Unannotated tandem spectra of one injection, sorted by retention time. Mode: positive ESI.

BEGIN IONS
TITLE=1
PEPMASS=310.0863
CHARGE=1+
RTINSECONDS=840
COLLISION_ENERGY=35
146.045 2
163.964 23
180.947 100
235.030 15
292.121 6
END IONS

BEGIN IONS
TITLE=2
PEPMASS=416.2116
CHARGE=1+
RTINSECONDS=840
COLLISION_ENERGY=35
117.994 35
136.954 100
253.148 3
298.316 14
298.968 29
397.157 6
399.221 3
END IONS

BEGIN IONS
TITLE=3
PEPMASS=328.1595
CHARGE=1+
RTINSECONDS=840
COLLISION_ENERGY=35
148.102 16
156.043 3
162.073 2
166.102 100
170.891 3
180.121 4
196.122 2
206.265 4
214.915 3
234.046 6
239.072 2
241.200 10
254.206 2
282.209 7
292.141 5
298.129 4
310.282 22
END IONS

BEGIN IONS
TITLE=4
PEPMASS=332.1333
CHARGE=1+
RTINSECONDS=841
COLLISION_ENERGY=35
108.023 2
151.942 7
170.089 9
314.107 100
END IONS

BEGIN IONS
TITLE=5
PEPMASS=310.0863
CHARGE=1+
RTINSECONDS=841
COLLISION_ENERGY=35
146.007 3
163.945 23
180.945 100
234.983 15
292.086 6
END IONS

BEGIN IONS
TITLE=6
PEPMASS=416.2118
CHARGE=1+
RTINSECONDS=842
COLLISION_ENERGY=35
117.987 32
136.898 100
253.085 2
254.263 3
284.023 3
298.739 47
398.201 3
END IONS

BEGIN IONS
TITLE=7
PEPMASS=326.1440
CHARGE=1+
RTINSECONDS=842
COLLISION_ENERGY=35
118.036 100
164.062 6
194.924 3
268.154 7
269.234 19
308.165 9
END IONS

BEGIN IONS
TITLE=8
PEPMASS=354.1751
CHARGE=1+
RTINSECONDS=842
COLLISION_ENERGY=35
156.075 37
163.961 30
174.018 100
179.135 7
181.000 88
192.197 62
206.146 6
252.238 13
288.006 9
289.272 6
293.282 9
294.052 20
318.286 5
336.080 37
END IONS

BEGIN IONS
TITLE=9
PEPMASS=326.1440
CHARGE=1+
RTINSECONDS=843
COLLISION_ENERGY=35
117.986 100
148.041 3
164.109 10
166.067 2
194.251 4
210.195 2
228.080 3
229.116 2
245.213 4
250.993 2
264.235 3
269.269 25
270.104 17
290.022 6
308.171 13
END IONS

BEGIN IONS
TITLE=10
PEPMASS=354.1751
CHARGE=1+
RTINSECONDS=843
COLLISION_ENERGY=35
118.089 11
128.115 4
145.873 13
156.013 17
164.053 19
174.021 100
180.953 51
191.973 34
206.830 4
253.188 6
265.234 22
276.204 5
296.141 8
308.177 5
318.092 5
335.957 13
336.984 7
345.695 7
END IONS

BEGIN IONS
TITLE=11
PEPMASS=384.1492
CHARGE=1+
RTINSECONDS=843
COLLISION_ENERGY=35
118.087 47
155.904 20
180.941 10
186.040 33
201.922 15
203.965 64
222.128 29
245.241 16
261.059 100
267.062 12
285.234 21
292.980 23
294.807 29
338.015 25
339.106 23
340.294 16
364.194 21
366.148 86
END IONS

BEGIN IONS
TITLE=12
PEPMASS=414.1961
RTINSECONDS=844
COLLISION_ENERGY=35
118.051 7
119.890 7
174.975 6
216.151 33
234.088 100
252.128 21
267.182 9
281.023 6
284.226 7
299.180 10
301.165 9
321.794 15
352.141 13
369.054 35
370.353 8
386.233 6
396.163 74
397.353 12
END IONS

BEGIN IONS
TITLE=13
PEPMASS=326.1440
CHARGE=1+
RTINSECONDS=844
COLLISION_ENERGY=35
118.058 13
132.973 6
146.037 11
149.965 5
164.083 23
197.036 4
237.982 8
245.141 7
268.307 35
269.229 100
270.234 56
282.146 4
290.083 9
291.183 6
308.119 55
308.995 9
311.109 5
312.082 5
END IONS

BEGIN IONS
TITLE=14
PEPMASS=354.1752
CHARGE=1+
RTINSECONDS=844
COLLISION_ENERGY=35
117.954 6
155.993 35
163.939 36
174.048 100
176.007 6
181.081 71
192.132 13
197.007 5
251.057 6
252.043 9
264.113 14
269.076 4
279.033 6
289.236 5
293.133 6
294.210 6
308.156 7
336.224 15
END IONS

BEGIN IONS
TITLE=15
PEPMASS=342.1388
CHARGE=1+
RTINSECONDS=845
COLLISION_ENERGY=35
129.991 72
161.998 58
166.896 34
180.029 50
189.012 34
194.887 20
210.056 52
213.055 91
226.007 29
239.176 24
241.241 41
260.119 22
296.066 44
297.350 90
307.062 96
323.794 100
END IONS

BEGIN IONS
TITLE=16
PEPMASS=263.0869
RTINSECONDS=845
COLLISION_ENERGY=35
133.971 16
147.094 6
217.111 3
227.102 19
228.062 52
244.986 100
246.028 41
END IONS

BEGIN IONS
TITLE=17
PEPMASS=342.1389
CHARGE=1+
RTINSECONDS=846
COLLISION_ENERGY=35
135.092 28
138.959 14
162.012 55
178.993 18
180.085 90
210.916 21
213.028 54
245.126 79
282.143 33
284.268 28
301.299 15
306.296 16
309.999 26
313.323 17
314.308 64
323.278 52
324.320 100
325.203 35
END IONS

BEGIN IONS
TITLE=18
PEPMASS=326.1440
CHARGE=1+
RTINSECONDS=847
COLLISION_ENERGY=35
147.941 19
166.053 78
194.101 9
195.180 5
195.989 7
199.071 5
231.060 13
234.015 5
238.092 4
265.973 10
267.950 10
270.272 5
279.108 4
282.129 21
283.140 6
284.252 6
300.069 7
310.081 100
END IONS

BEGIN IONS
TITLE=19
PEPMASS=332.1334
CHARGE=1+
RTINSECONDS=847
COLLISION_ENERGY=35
108.033 2
152.002 7
170.080 8
314.090 100
END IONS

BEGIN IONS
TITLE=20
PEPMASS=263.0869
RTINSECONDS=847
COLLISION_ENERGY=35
134.006 15
147.067 6
217.125 4
227.223 22
228.066 45
244.958 100
245.914 40
END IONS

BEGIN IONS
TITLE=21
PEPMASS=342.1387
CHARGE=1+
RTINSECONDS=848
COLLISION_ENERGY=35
118.063 16
162.029 9
180.111 62
201.164 9
211.147 8
213.068 16
241.191 9
245.258 30
250.097 14
282.073 11
285.302 9
296.130 13
297.155 27
297.945 33
300.212 20
323.171 12
324.185 100
326.256 9
END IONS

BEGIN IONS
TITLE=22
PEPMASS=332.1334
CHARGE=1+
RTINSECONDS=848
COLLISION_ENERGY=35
107.961 2
152.052 7
170.002 9
314.158 100
END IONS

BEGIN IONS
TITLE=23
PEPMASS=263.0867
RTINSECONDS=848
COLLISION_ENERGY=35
133.891 10
147.059 5
217.069 4
227.032 18
227.951 52
245.004 100
245.988 38
END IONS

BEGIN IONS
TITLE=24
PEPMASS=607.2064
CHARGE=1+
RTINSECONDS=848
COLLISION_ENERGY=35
231.124 4
285.097 25
325.186 10
342.696 8
368.376 5
370.112 9
396.907 7
398.795 4
409.312 4
416.897 7
426.925 31
444.078 5
445.225 14
456.995 16
474.865 33
545.228 6
566.360 6
588.953 100
END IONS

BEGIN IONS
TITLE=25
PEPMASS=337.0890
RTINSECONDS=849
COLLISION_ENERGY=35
127.934 9
130.091 19
174.052 100
175.121 24
189.070 13
207.065 8
216.146 6
248.089 4
249.298 4
277.045 5
290.020 8
290.985 8
292.206 6
301.044 28
302.123 16
318.176 22
319.086 50
320.138 53
END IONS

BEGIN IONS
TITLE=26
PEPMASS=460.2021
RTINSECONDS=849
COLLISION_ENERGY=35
145.064 11
212.065 23
230.832 24
244.986 8
249.056 30
279.991 15
283.686 16
297.324 8
298.120 47
302.266 10
302.992 12
328.305 14
370.986 8
389.004 39
406.930 83
416.239 28
424.780 100
442.247 24
END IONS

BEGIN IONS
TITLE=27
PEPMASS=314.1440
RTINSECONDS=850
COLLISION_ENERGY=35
108.053 53
133.944 23
134.941 9
136.004 56
137.055 4
144.027 5
151.952 100
164.794 4
182.076 5
217.199 5
226.108 10
250.312 4
254.244 10
270.085 8
278.278 12
279.129 9
296.205 87
297.055 11
END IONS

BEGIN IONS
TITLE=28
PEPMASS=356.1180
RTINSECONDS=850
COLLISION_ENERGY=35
117.859 8
132.149 10
148.042 9
156.114 9
160.057 33
176.019 45
178.029 9
194.071 100
227.142 8
284.131 6
294.282 9
313.238 10
320.108 11
327.703 11
332.245 16
337.129 7
338.234 73
347.179 7
END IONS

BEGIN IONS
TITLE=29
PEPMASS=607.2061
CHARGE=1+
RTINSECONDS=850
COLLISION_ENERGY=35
216.111 15
285.890 24
323.932 8
334.778 8
342.688 7
358.226 13
371.988 10
391.209 9
397.963 9
409.955 8
423.839 8
446.302 8
457.973 11
476.277 16
554.129 8
571.708 12
589.905 100
591.156 18
END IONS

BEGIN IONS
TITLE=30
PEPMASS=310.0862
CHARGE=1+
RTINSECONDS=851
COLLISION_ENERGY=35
146.030 2
163.922 26
164.915 26
180.964 90
181.965 100
235.035 8
236.009 26
275.070 3
293.038 15
294.098 3
END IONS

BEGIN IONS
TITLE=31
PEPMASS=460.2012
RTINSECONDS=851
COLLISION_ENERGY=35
183.954 11
212.148 14
230.946 43
248.966 37
280.039 19
297.697 32
298.344 20
324.920 14
328.397 25
345.125 13
370.277 15
388.891 37
406.378 42
407.066 54
416.373 12
424.112 52
424.927 100
442.244 34
END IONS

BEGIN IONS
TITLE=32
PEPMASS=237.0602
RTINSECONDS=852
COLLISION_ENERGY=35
133.008 2
151.049 14
166.033 100
167.082 9
178.855 3
180.062 10
190.940 12
193.156 4
207.168 3
218.187 3
218.986 11
221.046 3
END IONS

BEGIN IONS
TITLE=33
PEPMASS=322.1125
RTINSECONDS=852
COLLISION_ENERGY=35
118.054 48
142.012 2
160.099 17
162.016 5
164.014 10
180.019 17
181.041 40
193.024 100
203.025 2
216.749 3
247.175 3
272.036 3
277.951 37
285.978 4
287.100 3
304.039 22
305.147 12
313.148 3
END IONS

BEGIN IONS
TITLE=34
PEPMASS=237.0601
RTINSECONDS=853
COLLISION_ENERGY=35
151.025 9
166.064 100
167.022 10
180.116 4
182.906 2
191.086 10
192.855 11
208.980 7
219.110 9
221.180 4
END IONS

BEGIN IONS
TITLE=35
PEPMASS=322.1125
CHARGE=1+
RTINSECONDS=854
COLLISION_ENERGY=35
118.046 100
160.090 28
161.996 6
163.925 7
179.977 17
181.086 42
193.041 66
205.983 3
259.920 5
276.116 3
277.951 41
285.936 5
304.157 19
305.035 4
END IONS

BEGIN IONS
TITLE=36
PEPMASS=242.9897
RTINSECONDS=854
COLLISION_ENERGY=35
83.977 6
84.948 14
110.100 5
129.094 12
136.847 7
144.106 5
154.007 5
176.887 5
183.120 8
196.168 71
197.119 29
198.000 11
206.834 6
214.183 13
215.117 9
224.055 83
225.037 100
226.149 23
END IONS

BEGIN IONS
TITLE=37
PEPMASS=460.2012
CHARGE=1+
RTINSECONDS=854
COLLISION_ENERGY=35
163.134 13
212.161 14
230.956 9
248.893 43
279.951 30
284.101 9
298.088 26
302.833 10
324.951 15
328.194 11
371.100 11
388.442 10
389.123 62
406.953 100
416.233 35
424.306 44
424.926 48
442.100 29
END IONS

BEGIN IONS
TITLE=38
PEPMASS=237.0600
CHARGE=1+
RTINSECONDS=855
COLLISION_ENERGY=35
151.081 12
166.004 100
167.003 10
169.181 8
179.978 4
191.013 9
193.024 6
209.163 4
218.974 4
END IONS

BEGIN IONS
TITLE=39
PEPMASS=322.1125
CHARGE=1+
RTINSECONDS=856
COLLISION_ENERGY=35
118.048 100
160.063 7
162.079 4
164.059 5
179.995 7
181.044 18
192.984 44
259.985 2
276.149 2
277.978 25
303.931 10
305.225 5
END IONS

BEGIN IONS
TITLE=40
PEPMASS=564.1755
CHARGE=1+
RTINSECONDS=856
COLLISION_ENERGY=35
222.170 13
249.005 17
254.955 23
299.127 12
324.300 15
327.210 13
352.942 19
360.106 100
361.196 28
366.935 14
430.275 29
432.291 51
459.307 19
461.958 17
528.306 13
545.312 20
546.342 52
547.369 16
END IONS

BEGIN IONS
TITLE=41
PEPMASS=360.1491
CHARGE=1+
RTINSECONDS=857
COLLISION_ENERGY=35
127.094 7
180.034 16
197.059 12
198.104 27
213.160 10
253.199 6
270.254 70
271.217 5
272.054 5
276.713 5
298.261 10
300.208 10
315.158 10
324.216 62
324.995 81
341.176 8
342.134 82
342.875 100
END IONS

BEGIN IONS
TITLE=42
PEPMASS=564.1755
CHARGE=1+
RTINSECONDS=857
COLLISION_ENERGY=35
254.993 21
265.297 17
290.230 18
359.840 100
361.202 61
371.747 18
388.146 23
430.290 14
431.207 40
432.183 30
466.141 56
471.340 26
480.391 20
501.586 15
527.294 13
545.221 43
546.148 38
555.900 16
END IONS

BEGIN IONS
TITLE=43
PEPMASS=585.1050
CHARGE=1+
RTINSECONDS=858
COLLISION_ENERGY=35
381.110 100
392.197 11
392.918 10
405.115 21
409.044 31
412.759 13
422.129 10
423.146 14
451.004 19
452.432 17
455.245 10
456.157 23
481.241 11
493.063 29
523.101 15
540.919 9
549.240 16
566.947 55
END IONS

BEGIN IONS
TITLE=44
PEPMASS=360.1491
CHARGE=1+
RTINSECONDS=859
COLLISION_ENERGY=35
127.034 11
130.030 8
148.137 7
180.118 22
198.148 46
213.136 8
223.130 8
231.048 6
270.151 40
286.263 6
288.947 31
294.229 7
295.723 7
306.908 22
314.043 6
341.166 24
342.301 100
343.031 52
END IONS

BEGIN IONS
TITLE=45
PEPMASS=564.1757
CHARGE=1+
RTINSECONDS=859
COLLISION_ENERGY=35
183.068 47
187.221 32
252.224 20
254.962 38
329.052 21
359.889 100
361.115 40
382.053 31
402.383 46
432.200 63
434.913 24
444.527 29
448.188 20
487.573 44
488.290 41
520.331 22
545.391 31
546.237 27
END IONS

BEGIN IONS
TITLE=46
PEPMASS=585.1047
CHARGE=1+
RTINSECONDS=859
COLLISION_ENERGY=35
241.023 7
328.956 7
343.079 10
353.098 13
362.876 13
379.188 11
381.196 100
391.099 9
404.978 16
408.194 7
422.800 24
439.138 12
451.057 16
465.083 22
493.283 17
523.339 9
549.147 16
567.018 54
END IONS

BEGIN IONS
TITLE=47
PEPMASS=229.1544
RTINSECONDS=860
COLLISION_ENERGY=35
69.927 16
113.869 4
124.029 8
126.070 3
141.952 100
169.990 11
211.036 3
END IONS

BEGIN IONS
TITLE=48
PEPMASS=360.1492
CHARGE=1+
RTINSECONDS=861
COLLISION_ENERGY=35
126.956 9
145.071 2
163.010 4
178.220 2
180.212 7
198.186 7
213.057 4
245.101 2
258.774 3
270.120 16
288.970 10
301.198 4
307.025 16
314.030 4
323.983 17
324.908 100
342.161 55
342.952 67
END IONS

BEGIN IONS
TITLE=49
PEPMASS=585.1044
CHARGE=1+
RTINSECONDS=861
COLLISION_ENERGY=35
284.813 8
301.066 6
317.094 9
331.311 7
332.905 11
343.252 8
359.424 4
362.959 7
381.150 100
409.079 10
422.904 18
433.176 4
438.816 13
463.047 5
482.274 8
523.350 14
549.067 8
567.087 30
END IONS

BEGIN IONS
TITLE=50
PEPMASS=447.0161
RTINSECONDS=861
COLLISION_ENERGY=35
152.084 42
249.013 12
306.993 11
312.956 28
314.101 60
315.226 14
330.359 9
354.972 100
374.079 9
375.200 16
384.365 9
389.122 10
403.410 11
411.235 20
418.478 10
428.404 29
429.213 78
429.916 12
END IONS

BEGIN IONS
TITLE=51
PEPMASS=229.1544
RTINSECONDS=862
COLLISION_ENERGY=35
70.006 16
113.911 5
124.010 7
125.998 3
142.080 100
169.978 9
211.063 3
END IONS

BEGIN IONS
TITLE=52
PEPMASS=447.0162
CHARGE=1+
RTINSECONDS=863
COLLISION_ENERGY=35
151.990 42
242.812 15
245.282 7
267.250 7
283.828 16
293.123 19
313.355 20
314.094 12
323.039 14
354.943 63
357.728 7
359.110 10
362.240 6
401.003 10
411.107 9
419.139 26
428.252 23
429.165 100
END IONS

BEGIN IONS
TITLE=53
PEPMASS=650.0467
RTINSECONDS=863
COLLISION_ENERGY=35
246.031 15
352.191 17
352.904 37
375.105 45
446.055 53
459.007 17
469.384 69
470.043 68
478.144 20
520.197 38
541.963 25
584.399 100
631.902 34
632.946 15
END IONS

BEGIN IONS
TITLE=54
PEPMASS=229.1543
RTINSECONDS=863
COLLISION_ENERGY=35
69.883 16
114.018 4
124.041 7
126.125 3
141.973 100
169.876 10
211.138 3
END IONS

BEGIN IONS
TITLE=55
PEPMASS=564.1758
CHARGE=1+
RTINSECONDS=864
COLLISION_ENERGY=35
233.147 31
254.887 14
271.137 28
282.978 15
297.265 17
329.149 24
340.054 16
342.690 18
361.294 45
384.938 14
431.276 80
433.253 22
440.538 27
459.117 15
467.101 97
528.889 20
546.984 100
555.439 12
END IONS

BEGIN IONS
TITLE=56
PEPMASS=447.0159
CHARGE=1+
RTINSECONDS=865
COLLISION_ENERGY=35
152.099 25
152.936 9
167.894 8
216.952 6
243.106 29
248.248 7
254.852 10
283.908 9
293.181 6
314.143 23
354.998 48
371.812 7
393.864 17
403.426 10
411.047 17
419.392 8
428.423 25
429.118 100
END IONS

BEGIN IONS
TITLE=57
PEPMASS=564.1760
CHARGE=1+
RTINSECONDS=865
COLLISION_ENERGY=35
190.068 13
271.160 12
275.852 7
289.175 6
322.030 11
340.230 13
361.160 100
388.952 11
391.150 10
403.182 11
428.189 7
430.024 15
431.006 38
433.336 11
467.001 19
519.734 22
528.998 8
546.909 95
END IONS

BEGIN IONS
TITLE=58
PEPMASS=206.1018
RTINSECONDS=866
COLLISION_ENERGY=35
84.025 5
145.913 5
160.043 20
170.086 22
178.032 2
184.170 9
188.084 100
197.162 4
END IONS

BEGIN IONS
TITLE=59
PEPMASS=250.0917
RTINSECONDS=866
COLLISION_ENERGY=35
81.034 10
117.067 8
118.047 12
135.963 39
144.072 18
148.076 10
179.962 24
186.052 14
203.765 32
214.104 100
221.830 49
232.000 53
235.067 30
END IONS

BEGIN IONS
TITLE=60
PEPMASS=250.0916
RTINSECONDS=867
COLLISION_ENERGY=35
114.886 9
129.855 16
134.955 6
135.979 14
151.989 5
163.121 14
180.093 23
186.229 8
188.077 4
196.110 19
204.043 56
208.217 14
213.931 4
222.122 7
230.090 9
232.048 100
232.878 8
END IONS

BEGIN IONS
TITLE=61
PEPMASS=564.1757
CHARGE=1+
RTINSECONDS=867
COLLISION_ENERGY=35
222.235 13
281.207 19
306.292 17
343.380 16
361.333 51
362.403 13
367.033 25
385.358 35
403.035 24
422.956 23
430.982 81
433.349 22
461.030 21
463.090 17
466.875 21
503.377 17
547.158 100
549.312 24
END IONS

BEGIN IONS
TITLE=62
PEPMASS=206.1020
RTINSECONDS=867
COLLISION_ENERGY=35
83.912 6
146.063 4
160.110 14
170.074 24
178.095 2
183.184 3
184.217 6
188.011 100
197.233 2
END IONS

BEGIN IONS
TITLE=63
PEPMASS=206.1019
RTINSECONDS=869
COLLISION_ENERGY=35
84.030 9
101.943 3
145.995 6
160.027 20
169.982 27
177.978 3
183.101 2
184.167 9
188.081 100
189.084 2
END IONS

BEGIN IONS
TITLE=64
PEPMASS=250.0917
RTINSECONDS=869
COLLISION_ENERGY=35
80.995 4
109.096 4
136.024 36
145.977 4
162.015 9
176.046 14
176.819 18
179.892 13
186.184 9
194.050 8
195.970 6
203.803 10
217.008 4
220.050 10
222.283 10
232.054 100
235.266 12
240.991 4
END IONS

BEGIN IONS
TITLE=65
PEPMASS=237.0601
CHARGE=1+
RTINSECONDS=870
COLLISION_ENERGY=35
96.952 25
108.993 38
124.102 7
141.828 6
149.945 19
152.089 6
164.020 17
166.044 30
167.064 39
168.057 20
176.047 12
178.018 23
181.166 9
192.079 100
194.221 15
209.913 18
220.219 55
221.145 29
END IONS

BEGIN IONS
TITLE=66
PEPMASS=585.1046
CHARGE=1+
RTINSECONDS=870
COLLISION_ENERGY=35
233.061 11
271.777 14
303.246 8
321.662 13
341.214 17
353.113 9
381.154 52
382.123 71
405.303 15
409.105 8
410.184 10
423.337 10
424.060 19
466.086 10
494.241 22
495.116 8
554.199 12
568.058 100
END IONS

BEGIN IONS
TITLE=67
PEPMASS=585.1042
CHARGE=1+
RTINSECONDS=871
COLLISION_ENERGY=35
194.127 4
233.106 21
271.772 10
303.838 5
363.037 7
377.230 9
381.180 35
382.101 9
408.229 10
451.895 11
464.024 11
485.960 7
524.172 16
542.253 21
567.462 18
568.069 100
END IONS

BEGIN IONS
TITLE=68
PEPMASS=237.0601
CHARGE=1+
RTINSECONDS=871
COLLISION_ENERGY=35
109.007 33
129.896 11
141.890 10
149.873 44
153.992 10
165.896 27
166.961 65
168.154 16
176.054 14
177.903 31
186.968 14
192.009 100
193.965 7
202.217 20
208.103 10
209.988 16
220.137 52
221.219 9
END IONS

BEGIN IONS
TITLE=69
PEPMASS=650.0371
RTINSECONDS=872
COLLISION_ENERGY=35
282.789 20
313.268 62
320.393 30
390.751 48
445.895 57
463.456 24
516.219 56
584.554 30
631.921 100
END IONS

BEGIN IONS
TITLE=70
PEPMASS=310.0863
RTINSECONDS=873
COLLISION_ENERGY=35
145.865 3
163.955 23
180.981 100
234.997 16
292.059 6
END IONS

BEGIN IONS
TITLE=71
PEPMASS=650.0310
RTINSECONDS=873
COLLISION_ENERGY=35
404.937 58
445.392 29
516.449 72
575.516 36
603.659 44
614.381 87
631.069 86
631.912 100
END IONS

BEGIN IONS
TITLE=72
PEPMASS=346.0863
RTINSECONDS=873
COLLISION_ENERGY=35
227.003 4
271.085 42
300.138 3
328.082 100
END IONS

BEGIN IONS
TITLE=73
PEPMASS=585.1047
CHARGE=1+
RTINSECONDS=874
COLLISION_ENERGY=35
254.159 8
290.056 16
310.149 24
332.160 16
381.971 55
394.128 17
409.971 9
419.903 13
421.196 14
424.031 30
434.202 29
450.233 42
452.142 10
456.188 28
484.069 12
559.893 53
567.469 34
568.225 100
END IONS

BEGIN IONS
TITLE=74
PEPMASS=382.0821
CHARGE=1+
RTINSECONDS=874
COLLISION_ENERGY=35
201.041 3
201.980 5
218.025 6
218.957 5
220.008 5
235.047 19
235.933 9
252.986 100
307.006 2
320.065 9
364.156 8
END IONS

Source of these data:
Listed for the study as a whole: Petroselinum crispum, blank sample
Mass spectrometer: LTQ-FT (Thermo Fisher Scientific)
Sample: organism: Petroselinum crispum; treatment: greenhouse grown, 34S labeled; cultivar: Paramount; tissue: shoot
Title: LC-MS analysis of parsley
Repository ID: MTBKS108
